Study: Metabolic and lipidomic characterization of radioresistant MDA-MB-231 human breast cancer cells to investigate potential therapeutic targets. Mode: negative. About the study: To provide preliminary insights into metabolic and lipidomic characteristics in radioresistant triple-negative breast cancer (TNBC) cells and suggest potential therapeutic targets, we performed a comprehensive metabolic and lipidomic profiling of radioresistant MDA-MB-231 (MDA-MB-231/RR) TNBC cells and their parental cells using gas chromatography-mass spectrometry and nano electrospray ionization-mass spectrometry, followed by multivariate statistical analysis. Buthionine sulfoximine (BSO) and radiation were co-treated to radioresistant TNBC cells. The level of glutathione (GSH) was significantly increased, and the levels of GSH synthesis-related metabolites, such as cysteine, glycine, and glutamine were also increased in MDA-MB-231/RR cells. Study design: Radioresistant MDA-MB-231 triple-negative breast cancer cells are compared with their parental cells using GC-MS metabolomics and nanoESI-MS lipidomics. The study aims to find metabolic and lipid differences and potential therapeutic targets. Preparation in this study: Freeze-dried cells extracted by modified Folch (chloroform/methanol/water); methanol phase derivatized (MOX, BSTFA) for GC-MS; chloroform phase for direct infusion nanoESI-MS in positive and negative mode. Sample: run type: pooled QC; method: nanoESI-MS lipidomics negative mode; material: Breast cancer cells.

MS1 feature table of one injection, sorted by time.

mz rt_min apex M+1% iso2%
614.3 0.47 6.0e3 - -
1068.3 0.47 3.6e3 - -
568.1 0.47 7.1e3 - -
592.1 0.47 6.2e3 - -
597.4 0.47 3.9e3 - -
810.9 0.47 3.4e3 - -
639.5 0.47 3.1e3 - -
808.1 0.48 7.4e3 - -
863.6 0.48 6.1e3 - -
589.0 0.48 4.0e3 - -
744.6 0.48 3.0e3 - -
835.6 0.48 5.7e3 77 -
833.3 0.48 3.8e3 - -
721.5 0.48 3.6e3 - -
792.3 0.48 2.9e3 - -
1036.2 0.48 2.8e3 - -
509.1 0.48 6.0e3 - -
600.1 0.48 3.9e3 - -
1038.4 0.48 3.9e3 - -
640.0 0.48 3.8e3 - -
1086.2 0.48 2.8e3 - -
610.8 0.48 6.6e3 - -
582.3 0.48 6.2e3 - -
595.8 0.48 5.6e3 - -
557.0 0.48 5.2e3 - -
579.9 0.48 3.5e3 - -
804.8 0.48 3.0e3 - -
568.3 0.48 6.7e3 - -
818.6 0.48 5.5e3 - -
774.5 0.48 4.3e3 - -
1068.7 0.48 3.3e3 - -
583.4 0.49 5.8e3 - -
560.1 0.49 5.3e3 - -
615.1 0.49 3.9e3 - -
634.1 0.49 3.2e3 - -
830.5 0.49 2.9e3 - -
837.3 0.49 2.8e3 - -
556.9 0.49 5.6e3 - -
806.5 0.49 4.1e3 - -
719.6 0.49 3.6e3 - -
820.3 0.49 3.2e3 - -
889.5 0.49 3.1e3 - -
1060.7 0.49 2.9e3 - -
621.0 0.49 2.8e3 - -
748.6 0.49 5.4e3 52 -
590.0 0.49 4.9e3 - -
552.2 0.49 4.1e3 - -
864.6 0.49 4.0e3 - -
719.9 0.49 2.9e3 - -
559.1 0.49 7.3e3 - -
809.0 0.49 6.6e3 - -
776.6 0.49 3.7e3 - -
750.6 0.49 3.6e3 - -
764.4 0.49 3.2e3 69 -
1063.3 0.50 3.2e3 - -
611.0 0.50 6.1e3 - -
616.3 0.50 5.3e3 - -
759.2 0.50 5.0e3 - -
581.9 0.50 4.4e3 - -
598.0 0.50 3.9e3 - -
746.6 0.50 3.0e3 - -
886.6 0.50 5.8e3 - -
759.1 0.50 4.8e3 - -
587.6 0.50 4.7e3 - -
551.3 0.50 4.5e3 - -
593.2 0.50 4.5e3 - -
614.3 0.50 3.8e3 - -
626.0 0.50 3.0e3 - -
811.4 0.50 3.0e3 - -
607.9 0.50 6.3e3 - -
863.7 0.50 6.0e3 - -
835.5 0.50 5.3e3 - -
861.6 0.50 4.6e3 - -
613.0 0.50 4.4e3 - -
510.8 0.50 3.8e3 - -
510.4 0.50 3.6e3 - -
589.5 0.50 3.2e3 - -
628.1 0.50 3.2e3 61 -
1061.3 0.50 3.0e3 - -
1069.0 0.50 3.0e3 - -
615.8 0.50 5.8e3 - -
818.2 0.50 4.0e3 - -
832.5 0.50 3.5e3 - -
831.7 0.50 3.4e3 - -
838.5 0.50 3.4e3 - -
592.1 0.51 5.8e3 44 -
550.1 0.51 4.7e3 - -
591.4 0.51 3.8e3 - -
560.0 0.51 5.8e3 - -
809.6 0.51 4.8e3 - -
810.2 0.51 4.0e3 - -
889.6 0.51 2.9e3 64 -
789.7 0.51 6.5e3 - -
534.1 0.51 5.1e3 - -
581.0 0.51 4.1e3 - -
1012.6 0.51 3.8e3 - -
1086.6 0.51 3.3e3 - -
1042.5 0.51 3.1e3 - -
816.4 0.51 2.9e3 - -
588.2 0.51 5.1e3 - -
508.3 0.51 3.0e3 - -
540.1 0.51 4.3e3 - -
864.6 0.51 3.6e3 74 -
578.9 0.52 4.1e3 - -
911.7 0.52 3.0e3 - -
811.5 0.52 2.8e3 - -
761.2 0.52 7.4e3 - -
609.1 0.52 7.2e3 - -
560.4 0.52 6.3e3 - -
888.6 0.52 4.7e3 - -
775.8 0.52 2.9e3 - -
1036.3 0.52 2.8e3 - -
778.5 0.52 2.8e3 - -
596.2 0.52 7.2e3 - -
810.0 0.52 4.2e3 - -
722.5 0.52 3.4e3 - -
1012.6 0.52 3.4e3 72 -
1042.2 0.52 3.1e3 - -
554.3 0.52 3.0e3 - -
647.9 0.52 2.9e3 - -
766.6 0.52 2.9e3 - -
607.3 0.52 4.9e3 - -
719.5 0.52 4.6e3 - -
1064.5 0.52 4.4e3 - -
590.5 0.52 4.3e3 - -
1067.3 0.52 4.2e3 - -
1060.9 0.52 3.0e3 - -
621.9 0.52 2.9e3 - -
538.9 0.53 7.1e3 - -
558.2 0.53 5.7e3 - -
557.5 0.53 5.0e3 - -
836.5 0.53 4.5e3 - -
791.4 0.53 3.1e3 - -
511.0 0.53 7.2e3 - -
567.1 0.53 6.0e3 - -
1063.8 0.53 3.3e3 - -
1039.3 0.53 3.0e3 - -
612.1 0.53 6.1e3 - -
534.3 0.53 5.3e3 - -
576.1 0.53 4.9e3 - -
613.9 0.53 4.8e3 - -
550.6 0.53 4.7e3 - -
508.7 0.53 4.6e3 - -
883.5 0.53 4.1e3 53 -
838.5 0.53 3.5e3 - -
1068.0 0.53 3.5e3 - -
749.5 0.53 3.4e3 - -
742.6 0.53 2.9e3 - -
804.7 0.53 2.8e3 - -
1088.7 0.53 2.8e3 - -
587.7 0.53 5.5e3 - -
593.3 0.53 4.5e3 - -
540.4 0.53 3.5e3 - -
1062.5 0.53 3.7e3 92 -
819.6 0.53 3.6e3 - -
716.6 0.53 2.8e3 - -
535.7 0.54 7.0e3 - -
509.1 0.54 5.5e3 - -
784.2 0.54 5.1e3 - -
806.6 0.54 4.2e3 - -
1068.1 0.54 3.9e3 - -
640.1 0.54 3.3e3 - -
887.6 0.54 7.4e3 - -
641.0 0.54 3.0e3 - -
552.3 0.54 3.8e3 - -
569.2 0.54 3.4e3 - -
549.1 0.54 3.1e3 - -
834.9 0.54 2.9e3 - -
579.9 0.54 2.9e3 - -
831.2 0.54 2.8e3 - -
535.8 0.54 7.3e3 - -
578.1 0.54 6.9e3 - -
509.0 0.54 6.5e3 - -
557.1 0.54 4.9e3 - -
636.1 0.54 3.6e3 - -
511.1 0.54 5.5e3 - -
1041.3 0.54 3.5e3 - -
624.2 0.54 3.5e3 - -
1069.1 0.54 3.0e3 103 -
1061.9 0.54 2.9e3 - -
748.6 0.55 6.2e3 - -
789.6 0.55 5.4e3 - -
883.7 0.55 3.2e3 - -
642.0 0.55 3.0e3 - -
510.6 0.55 2.9e3 - -
766.4 0.55 2.9e3 - -
550.1 0.55 6.7e3 - -
582.2 0.55 6.4e3 - -
607.9 0.55 5.8e3 - -
1067.6 0.55 4.3e3 74 -
600.0 0.55 4.3e3 60 -
597.4 0.55 4.2e3 - -
512.0 0.55 3.5e3 - -
632.5 0.55 3.4e3 - -
751.6 0.55 3.0e3 - -
804.8 0.55 2.9e3 - -
785.0 0.55 6.4e3 - -
589.0 0.55 4.6e3 - -
774.4 0.55 4.2e3 - -
614.2 0.55 3.8e3 - -
